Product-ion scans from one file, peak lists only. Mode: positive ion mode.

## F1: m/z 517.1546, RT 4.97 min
- 84.081 : 999
- 223.776 : 916
- 246.240 : 843
- 444.015 : 758

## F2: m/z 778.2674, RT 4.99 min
- 87.903 : 999

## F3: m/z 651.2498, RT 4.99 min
- 60.056 : 999
- 158.093 : 426

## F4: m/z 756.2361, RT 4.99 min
- 73.288 : 334
- 136.061 : 533
- 215.024 : 999
- 286.093 : 395

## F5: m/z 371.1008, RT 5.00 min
- 89.042 : 181
- 250.969 : 263
- 283.029 : 999
- 317.039 : 248

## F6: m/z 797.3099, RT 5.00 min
- 163.038 : 999

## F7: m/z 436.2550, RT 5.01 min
- 84.081 : 80
- 144.102 : 999
- 276.134 : 78

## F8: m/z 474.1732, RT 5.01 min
- 242.092 : 53
- 259.119 : 126
- 284.114 : 95
- 345.130 : 999

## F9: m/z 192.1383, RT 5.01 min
- 148.112 : 999

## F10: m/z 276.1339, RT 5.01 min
- 55.055 : 57
- 114.103 : 922
- 134.060 : 95
- 162.055 : 70
- 163.039 : 999

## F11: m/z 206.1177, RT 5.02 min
- 76.076 : 199
- 118.065 : 182
- 145.084 : 246
- 147.064 : 999
- 171.064 : 116
- 177.055 : 770
- 191.094 : 219

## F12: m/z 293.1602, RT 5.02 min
- 60.056 : 331
- 107.049 : 162
- 147.044 : 92
- 233.129 : 999
